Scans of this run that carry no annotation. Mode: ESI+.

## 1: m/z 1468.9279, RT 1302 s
'749.687': 999
'718.678': 542
'751.610': 358
'750.603': 351
'719.571': 275
'834.705': 271
'1159.870': 169
'1178.024': 91
'1162.030': 37

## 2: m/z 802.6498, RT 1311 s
'184.033': 999
'184.992': 232
'418.379': 224
'186.023': 84
'385.322': 78
'784.555': 47

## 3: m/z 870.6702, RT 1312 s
'685.768': 999
'729.575': 397
'870.660': 347
'812.734': 206
'852.675': 164
'684.938': 154
'288.122': 72
'504.432': 70
'795.661': 66
'183.918': 66
'282.291': 60
'378.257': 60
'811.460': 57
'640.566': 50
'280.130': 42
'810.492': 40
'319.169': 40
'772.798': 39
'791.200': 37
'433.234': 34
'799.610': 33
'490.439': 27

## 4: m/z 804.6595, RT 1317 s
'419.329': 999
'746.660': 987
'663.688': 819
'418.369': 711
'761.528': 620
'184.067': 482
'619.779': 469
'786.671': 455
'386.404': 398
'794.789': 386
'771.539': 267
'420.339': 247
'775.969': 201
'745.690': 171
'793.750': 144
'367.372': 139
'621.825': 124
'664.685': 122
'392.427': 117
'654.952': 116
'466.216': 109
'526.418': 101

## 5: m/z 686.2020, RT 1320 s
'431.095': 999
'429.067': 499
'430.113': 458
'357.075': 150
'355.044': 127
'343.017': 121
'341.008': 119
'356.122': 86
'342.050': 71
'221.113': 30
'447.157': 28

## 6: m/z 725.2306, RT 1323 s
'681.577': 999
'682.588': 781
'364.279': 499
'601.481': 274
'386.358': 240
'627.727': 111
'387.374': 105
'707.614': 102
'459.326': 94
'365.442': 72
'311.342': 70
'603.503': 58
'561.679': 51
'163.960': 47
'362.262': 46
'371.388': 41
'361.419': 40
'583.773': 36
'339.417': 30
'412.204': 29
'203.229': 26
'584.609': 24

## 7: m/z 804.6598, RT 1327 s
'390.355': 999
'663.741': 649
'415.435': 519
'416.386': 187
'786.709': 174
'389.334': 83
'619.740': 66
'761.625': 45
'746.783': 44
'538.574': 41
'184.148': 37
'661.567': 34
'418.487': 33
'618.854': 32
'292.320': 31
'703.726': 30
'746.043': 29
'492.547': 28
'787.610': 24
'364.367': 23
'420.503': 22
'641.023': 22

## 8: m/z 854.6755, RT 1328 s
'740.521': 999
'795.651': 917
'820.688': 359
'796.502': 331
'490.531': 331
'647.608': 233
'616.219': 193
'267.239': 178
'669.821': 168
'837.931': 167
'186.129': 166
'629.588': 151
'491.201': 145
'806.594': 116
'433.353': 108
'570.389': 96
'836.689': 55

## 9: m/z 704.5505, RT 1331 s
'365.321': 999
'364.278': 667
'366.282': 561
'686.589': 384
'340.332': 308
'341.321': 210
'339.332': 174
'391.341': 139
'563.577': 115
'392.322': 78
'390.342': 57
'393.324': 46
'394.371': 33
'313.339': 22
'267.289': 21

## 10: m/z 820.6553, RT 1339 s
'762.656': 999
'679.676': 229
'184.016': 192
'761.746': 134
'635.665': 52
'760.646': 26

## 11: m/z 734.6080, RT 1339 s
'183.988': 999
'294.246': 787
'593.505': 54
'296.278': 47
'448.259': 44

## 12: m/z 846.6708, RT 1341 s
'183.982': 999
'578.474': 231
'705.699': 134
'661.713': 70
'788.760': 45
'787.731': 40
'508.313': 36
'478.720': 33
'786.710': 24
'562.579': 22

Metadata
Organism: Homo sapiens
Acquired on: LTQ Orbitrap Velos
Study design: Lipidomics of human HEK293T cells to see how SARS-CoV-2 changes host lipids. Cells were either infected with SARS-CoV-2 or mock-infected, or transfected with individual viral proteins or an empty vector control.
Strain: HEK293T-ACE2
Treatment: mock infection
Material: cells
Dataset: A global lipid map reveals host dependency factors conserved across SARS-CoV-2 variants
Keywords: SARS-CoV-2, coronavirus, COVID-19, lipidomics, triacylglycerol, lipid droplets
